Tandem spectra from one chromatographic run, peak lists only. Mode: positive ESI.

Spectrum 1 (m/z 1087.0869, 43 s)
922.0060 100
923.0107 24
166.0856 17
924.0043 10
498.2247 8
165.1275 8
599.2316 7
1015.8064 7
711.6321 7
129.9195 6

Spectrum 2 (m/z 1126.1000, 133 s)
205.0966 100
188.0706 65
922.0080 36
206.1012 33
250.1130 16
678.0413 16
863.1257 16
421.2712 15
205.1324 14
923.0264 13

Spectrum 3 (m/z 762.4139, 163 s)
762.4105 100
257.1581 70
292.1275 45
420.1865 38
548.2749 36
244.1326 36
368.1934 33
239.1496 31
240.1398 28
243.1320 27

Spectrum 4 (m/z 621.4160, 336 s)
621.4199 100
255.0034 14
457.0742 13
120.0780 12
319.1293 12
426.9946 12
117.0949 11
245.1300 11
591.5201 11
605.2964 11

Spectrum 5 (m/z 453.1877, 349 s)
453.1878 100
269.0673 14
133.0688 13
184.1345 13
135.0701 12
94.0639 12
220.0394 12
270.9815 11
221.0165 10
283.0975 10

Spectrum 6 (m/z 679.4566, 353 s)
679.4556 100
149.0113 15
551.3576 13
416.1786 11
428.2157 11
129.1053 10
242.0400 10
278.1562 10
226.1294 10
298.8991 10

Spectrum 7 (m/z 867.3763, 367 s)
453.1673 100
454.1711 27
455.1696 13
437.1917 7
453.2294 4
456.1712 4
438.1953 3
454.0829 3

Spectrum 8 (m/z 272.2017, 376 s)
159.0674 100
184.0763 49
172.0740 47
272.2010 44
168.0805 21
177.0453 17
149.0162 16
128.0527 16
157.0721 16
132.0174 15

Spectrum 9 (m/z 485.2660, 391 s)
325.2743 100
445.2323 84
164.0071 58
120.9688 16
461.1963 14
347.2579 12
299.1431 11
410.6855 11
289.3466 10
325.1556 10

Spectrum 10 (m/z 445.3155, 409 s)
445.3122 100
226.9042 11
149.0234 10
310.0015 10
223.0489 9
341.1925 9
188.9158 8
280.9380 8
237.0587 8
262.8853 7

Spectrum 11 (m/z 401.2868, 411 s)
401.2856 100
161.1213 15
217.0773 14
192.0186 13
226.2130 13
322.0301 12
223.0103 11
119.0823 11
284.2664 11
312.1893 11

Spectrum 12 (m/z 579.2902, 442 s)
301.1403 100
302.1495 47
303.1393 22
129.1008 18
419.9913 17
326.2212 17
245.0616 16
86.0926 15
577.4583 15
521.2438 15

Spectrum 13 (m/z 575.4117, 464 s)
575.4105 100
130.9994 16
201.1233 11
162.0460 10
569.9630 9
123.1204 9
194.9967 9
107.9677 9
284.2896 9
357.9083 9

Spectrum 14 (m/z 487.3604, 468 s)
487.3597 100
334.1244 11
149.0806 9
344.2323 8
164.9337 8
178.1181 7
266.1768 7
166.9567 7
393.9123 7
150.0176 7

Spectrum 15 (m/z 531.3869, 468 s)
531.3846 100
427.9278 14
243.1608 13
136.1189 12
243.2910 12
309.9070 12
281.0414 12
295.9917 12
285.8339 11
188.1434 10

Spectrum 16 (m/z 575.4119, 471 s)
575.4094 100
470.4905 16
267.0725 16
153.0027 15
147.0858 14
288.0157 13
168.1145 13
266.1798 12
379.1743 12
315.2172 12

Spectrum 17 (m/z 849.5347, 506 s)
519.2604 100
520.2585 32
807.9963 25
521.2601 21
175.1352 17
350.7763 16
845.5521 15
135.0007 15
210.0732 14
353.2585 14

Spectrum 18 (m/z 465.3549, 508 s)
465.3533 100
368.3459 16
186.9501 16
368.3728 13
311.3091 12
102.0889 12
127.0358 11
160.0358 11
295.2128 11
353.2747 11

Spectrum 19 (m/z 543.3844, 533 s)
543.3876 100
540.5275 35
175.0381 15
365.2306 14
398.8318 14
221.1559 13
311.2990 13
336.0166 13
123.1228 13
311.3401 13

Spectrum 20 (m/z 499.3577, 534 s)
499.3593 100
447.5197 14
243.1235 14
107.0876 12
252.8795 10
389.3056 10
207.9809 10
245.1518 10
164.9209 10
323.3514 10

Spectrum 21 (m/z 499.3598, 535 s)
499.3588 100
369.7995 11
484.8099 10
263.1624 9
87.0396 9
120.0866 9
161.0658 9
405.3928 9
204.0690 9
455.1169 9

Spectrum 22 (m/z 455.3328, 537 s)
455.3334 100
81.0734 10
453.4054 10
167.0338 10
404.1531 10
331.2019 10
220.9548 9
293.9738 9
95.0460 9
239.1230 9

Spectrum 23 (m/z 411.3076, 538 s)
411.3069 100
178.1198 16
251.1863 14
82.9438 13
107.0801 12
150.0906 11
206.1473 11
151.1055 11
179.1223 10
372.1544 10

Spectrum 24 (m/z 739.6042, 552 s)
381.2979 100
382.3036 25
164.0054 14
383.3007 9
565.5262 6
380.2632 6
379.2947 5
385.2335 5
83.0844 5
121.0997 5

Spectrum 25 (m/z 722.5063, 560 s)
685.4326 100
578.5258 63
577.5117 28
437.8874 25
663.4539 25
664.4809 24
579.5290 23
87.0452 22
310.3061 21
210.0704 20

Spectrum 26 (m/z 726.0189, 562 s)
685.4368 100
686.4375 46
687.4431 24
244.1663 12
117.0907 10
349.2630 9
664.3531 7
173.1210 7
291.2163 6
615.0342 6

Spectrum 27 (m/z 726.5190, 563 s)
685.4345 100
686.4371 50
186.1217 21
175.1318 18
215.1449 12
117.0898 11
233.1765 10
115.0773 9
684.4388 9
291.2160 9

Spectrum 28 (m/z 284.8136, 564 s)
186.0565 100
175.0617 30
174.0529 18
132.0423 16
188.0713 16
146.0571 15
135.1348 11
202.0849 11
176.0717 11
147.0653 10

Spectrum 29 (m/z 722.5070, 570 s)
685.4329 100
578.5179 26
551.3289 25
686.4297 23
314.2755 22
495.3496 21
607.3779 21
577.5217 19
579.5258 14
720.4523 14

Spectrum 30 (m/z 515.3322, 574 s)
403.2031 100
347.1390 68
459.2709 42
404.2035 35
256.2619 32
291.0792 23
348.1378 21
513.5056 19
86.0944 17
143.9875 17

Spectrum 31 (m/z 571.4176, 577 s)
571.4149 100
371.1884 11
568.5590 11
569.5788 10
282.1686 10
312.3004 10
302.3074 9
551.4363 9
284.2879 8
355.8580 8

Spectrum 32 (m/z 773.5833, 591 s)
773.5803 100
194.9980 31
219.1746 26
117.0909 19
184.0728 14
313.1933 14
175.1301 14
97.0977 14
166.0871 13
413.2678 13

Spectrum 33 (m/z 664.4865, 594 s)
523.4661 100
495.2632 47
551.3307 44
524.4721 35
662.4584 27
552.3316 22
661.4526 22
607.3905 21
439.1939 20
609.4001 17

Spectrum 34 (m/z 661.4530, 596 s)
523.4701 100
607.3901 30
661.4469 22
551.3375 18
519.4442 15
89.0879 12
175.1369 12
659.5501 11
177.1193 11
215.1486 11

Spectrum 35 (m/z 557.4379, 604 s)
557.4373 100
554.8687 17
342.9095 16
90.9817 15
378.0296 15
89.0579 14
180.9816 14
285.0111 14
295.1407 14
203.1104 14

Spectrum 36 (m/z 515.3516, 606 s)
513.4109 100
515.3527 28
512.5048 22
283.2675 21
336.7996 19
256.2619 19
319.8047 15
225.2366 14
305.1696 14
359.8296 13

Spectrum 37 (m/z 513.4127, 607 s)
513.4103 100
283.2628 25
256.2658 14
471.2978 12
426.2765 12
311.2981 11
206.8474 11
95.0887 11
124.0909 11
190.9020 11

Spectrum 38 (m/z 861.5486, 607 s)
527.2976 100
471.2404 74
415.1765 72
472.2362 43
581.2367 39
563.2283 36
528.3061 33
731.4060 30
637.3029 26
693.3762 22

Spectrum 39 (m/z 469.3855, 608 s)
469.3853 100
220.0634 8
467.3590 7
131.0871 7
430.3245 7
300.0550 7
466.3649 6
228.2208 6
355.2024 6
142.9375 6

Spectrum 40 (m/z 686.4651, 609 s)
549.4839 100
686.4615 62
164.0089 47
87.0452 30
550.4883 17
423.7559 16
200.1184 16
548.4742 16
547.4757 15
545.4603 14

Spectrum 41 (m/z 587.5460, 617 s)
587.5483 100
212.0776 13
175.0327 12
103.0390 12
565.8942 12
252.2934 11
178.9069 11
252.2018 11
437.8831 11
137.1390 11

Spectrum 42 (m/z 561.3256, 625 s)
559.5170 100
559.3795 44
561.3258 39
282.2786 26
363.1727 24
307.1093 15
299.3095 14
515.3151 14
175.0276 12
196.9198 12

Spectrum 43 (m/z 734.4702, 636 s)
734.4703 100
695.4609 69
597.4844 52
164.0091 50
120.9677 38
150.1346 29
615.4933 21
409.2650 20
377.0024 20
226.9463 19

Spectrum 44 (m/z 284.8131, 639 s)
175.0626 100
186.0544 86
188.0682 58
176.0663 50
174.0573 40
245.2859 40
187.0625 38
216.1016 35
72.9995 27
94.0737 27

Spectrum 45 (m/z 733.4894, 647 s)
733.4811 100
590.5214 50
589.5165 44
520.8273 35
603.3383 34
222.1330 33
157.1235 33
534.3380 32
206.1446 32
235.1626 31

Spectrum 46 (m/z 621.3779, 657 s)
313.1808 100
553.3875 49
619.3637 48
314.1814 27
554.3917 22
208.9827 18
574.3748 17
491.4596 17
226.9529 17
191.0337 15

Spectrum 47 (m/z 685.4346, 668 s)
685.4343 100
549.4956 43
164.0109 32
545.4527 30
643.4323 30
647.0172 29
683.4427 28
644.4358 28
429.3034 24
433.2470 23

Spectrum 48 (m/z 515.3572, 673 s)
515.3528 100
256.2631 33
513.5084 23
176.0692 21
198.9593 16
90.9440 16
303.2909 16
101.0732 16
175.0306 15
163.0021 14

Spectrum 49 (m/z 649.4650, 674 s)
647.4378 100
649.4591 66
213.0740 21
175.0332 19
145.0896 16
176.0657 16
395.0068 16
303.1628 16
176.0367 15
181.0890 15

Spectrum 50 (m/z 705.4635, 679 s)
563.5060 100
564.5042 27
703.4043 24
200.1288 22
671.3689 19
703.4521 18
645.3533 17
468.9921 17
664.4561 16
566.5099 16

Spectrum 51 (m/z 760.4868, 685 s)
760.4868 100
756.9943 22
237.1114 18
413.2101 16
327.6993 16
452.2796 15
87.0435 15
559.5390 15
262.0014 14
326.9584 14

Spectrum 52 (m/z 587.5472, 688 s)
587.5494 100
565.3801 7
459.3263 7
393.9407 6
142.0953 6
364.0697 6
135.0005 6
497.2464 6
255.2295 6
326.9044 6

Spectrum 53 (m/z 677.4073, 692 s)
677.4094 100
517.8639 16
115.0839 14
176.0654 12
216.9235 12
487.2561 12
463.0655 12
337.9363 12
387.0188 12
350.8029 11

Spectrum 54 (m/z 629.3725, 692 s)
629.3714 100
175.0369 12
275.1609 8
433.9741 8
235.0190 8
286.0092 7
288.0670 7
196.9397 7
211.0313 7
210.0535 6

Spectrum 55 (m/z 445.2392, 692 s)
445.2399 100
399.2358 46
289.7260 14
400.2231 12
191.0891 11
342.2074 11
279.0990 11
175.0304 10
211.1555 10
119.0847 9

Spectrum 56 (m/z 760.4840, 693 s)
760.4839 100
216.9246 20
717.4457 16
758.5552 16
371.7564 14
510.9346 14
273.2057 13
362.9325 13
87.0398 13
226.9541 12

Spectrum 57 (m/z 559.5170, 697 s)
559.5212 100
242.8454 17
158.9616 17
135.0022 16
180.0686 11
557.4980 11
515.3286 10
216.9201 10
260.0432 10
297.0126 10

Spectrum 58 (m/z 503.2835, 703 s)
503.2847 100
457.2770 28
458.2800 18
501.3450 18
176.0766 16
367.1029 16
81.0289 15
126.0520 14
321.2146 14
273.1829 13

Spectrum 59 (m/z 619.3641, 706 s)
619.3640 100
542.2609 16
438.7908 16
233.1725 15
526.3532 14
124.0821 14
617.4007 14
176.9951 14
200.9574 14
529.0383 14

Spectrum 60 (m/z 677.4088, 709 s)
677.4100 100
675.4357 16
396.3428 13
199.2281 12
437.9002 12
226.9584 12
175.0277 12
158.9663 11
632.4054 11
184.9857 10

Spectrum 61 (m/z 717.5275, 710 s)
575.5051 100
576.5109 67
265.2551 32
587.4330 26
577.5071 25
219.2135 23
530.3667 21
176.0650 19
586.4342 17
474.3057 16

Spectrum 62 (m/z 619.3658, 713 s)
619.3691 100
616.5798 23
226.9504 21
573.3558 21
574.3612 20
176.0748 20
615.5817 19
188.2117 16
544.2904 14
574.9916 14

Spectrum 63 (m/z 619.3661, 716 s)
619.3630 100
158.9636 20
617.4580 14
617.6084 13
216.9220 12
318.9915 12
162.9969 12
616.6778 12
206.8991 11
596.4971 11

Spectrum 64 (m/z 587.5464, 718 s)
587.5467 100
474.3115 14
226.9508 13
216.9230 13
135.0020 13
99.0843 11
135.9844 10
584.8976 10
249.8867 9
308.0619 9

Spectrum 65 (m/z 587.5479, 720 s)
587.5450 100
585.5393 18
483.4849 15
200.9573 13
252.8811 13
296.9090 13
90.9760 13
160.0834 13
362.1937 13
585.0978 12

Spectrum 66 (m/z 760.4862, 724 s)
760.4854 100
229.1531 17
157.1271 16
155.9209 15
195.0009 15
118.0998 14
167.9787 14
288.0840 14
284.8204 13
176.0841 12

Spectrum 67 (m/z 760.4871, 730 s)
760.4837 100
420.8962 22
488.8687 22
422.8898 19
215.9694 17
218.9301 17
380.2485 17
321.2823 15
504.9897 15
132.9856 14

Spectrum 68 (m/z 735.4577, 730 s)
735.4553 100
164.0108 40
597.4857 40
226.9524 29
695.4623 24
575.5024 23
120.9662 20
300.1969 16
478.2289 16
596.4636 15

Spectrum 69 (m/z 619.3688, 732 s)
619.3604 100
573.3591 26
216.9184 20
562.1991 19
483.9759 15
617.6117 14
142.9450 14
254.9693 14
344.7719 14
162.9970 13

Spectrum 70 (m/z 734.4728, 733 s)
734.4726 100
164.0083 29
397.8445 26
597.4839 26
362.9292 25
498.8788 23
695.4556 23
362.9818 21
226.9473 19
101.0932 18

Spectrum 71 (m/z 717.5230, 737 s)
575.5040 100
576.5049 33
677.0085 14
684.4669 14
123.1165 13
157.0998 13
715.6924 13
577.5074 13
216.9206 13
218.9183 12

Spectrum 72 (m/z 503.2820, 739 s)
503.2806 100
176.0680 13
250.1133 13
411.2768 13
444.3507 12
310.0682 12
186.8858 11
207.0047 11
301.2146 10
457.2818 10

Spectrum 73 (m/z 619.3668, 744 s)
619.3666 100
617.4083 24
285.1215 21
313.1346 20
573.3658 20
90.9751 19
427.1833 17
579.3795 17
177.0715 17
615.5687 16

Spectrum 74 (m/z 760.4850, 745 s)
760.4847 100
226.9525 32
422.8827 22
757.5448 18
216.9238 17
352.8866 17
195.0022 16
651.9036 16
684.4228 16
87.0488 15

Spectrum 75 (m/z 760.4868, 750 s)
760.4881 100
757.5591 14
352.8921 13
756.9870 13
488.8677 13
218.9208 11
591.0227 10
496.7493 10
226.9550 9
689.4935 9

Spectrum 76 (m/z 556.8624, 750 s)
226.9522 100
216.9239 76
554.3820 74
352.8947 58
555.2576 56
386.2213 53
302.0142 50
87.0452 46
90.9799 44
117.0929 44

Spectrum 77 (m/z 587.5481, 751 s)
587.5474 100
218.9158 11
223.9557 10
455.3087 10
146.9174 9
158.9639 9
297.9688 9
115.0839 9
295.1822 8
325.0701 8

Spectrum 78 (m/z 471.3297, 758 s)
471.3269 100
175.0385 19
88.8875 15
162.0517 14
109.0844 12
420.8401 12
437.8094 11
200.9516 11
427.2939 10
176.0562 9

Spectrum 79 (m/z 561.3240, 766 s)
561.3240 100
559.5165 77
559.3809 68
515.3229 34
516.3328 19
141.0685 17
310.3143 15
162.0477 15
226.1205 14
242.2876 14

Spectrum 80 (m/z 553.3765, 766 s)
550.6277 100
551.6306 55
313.1702 20
282.3060 15
158.9717 13
326.1316 13
311.3227 12
551.3511 12
183.0681 12
89.0580 12

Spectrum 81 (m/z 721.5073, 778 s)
685.4359 100
399.2380 12
686.4294 12
577.5107 11
226.9549 11
107.9703 10
495.2628 9
211.0317 8
608.3887 8
563.5483 8

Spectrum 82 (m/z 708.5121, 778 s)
607.3940 100
551.3297 49
663.4561 49
608.3923 47
495.2659 34
552.3290 23
664.4536 20
551.3868 13
706.5078 11
608.4609 11

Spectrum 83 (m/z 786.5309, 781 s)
124.0872 100
122.0978 17
123.0885 12
607.3928 10
663.4647 9
609.4312 7
551.3158 7
200.1235 7
665.4616 7
123.1051 7

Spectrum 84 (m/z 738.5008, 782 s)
735.4470 100
164.0080 97
575.4997 85
738.5009 68
736.4514 52
120.9668 50
695.4685 43
413.2079 30
607.3897 27
607.4885 27

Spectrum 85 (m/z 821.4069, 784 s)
685.4336 100
686.4384 62
685.5276 11
687.4438 10
156.1352 9
155.1220 9
226.9516 9
261.1793 9
312.0412 9
162.0965 9

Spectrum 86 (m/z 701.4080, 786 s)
563.4982 100
226.9533 48
186.1201 29
564.5013 23
216.9210 21
195.1551 19
364.9683 16
271.8826 16
170.0973 16
511.5493 16

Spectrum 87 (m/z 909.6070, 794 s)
247.1668 100
226.9511 46
577.5129 46
124.0863 37
430.9193 22
575.4982 16
248.1617 14
641.8489 14
230.8986 14
352.8925 14

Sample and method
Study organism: Homo sapiens
Acquired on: maXis
Preparation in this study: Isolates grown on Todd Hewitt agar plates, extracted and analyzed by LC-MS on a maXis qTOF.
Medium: Todd Hewitt agar
Material: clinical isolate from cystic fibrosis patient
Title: CF Strains Todd Hewitt Agar
Repository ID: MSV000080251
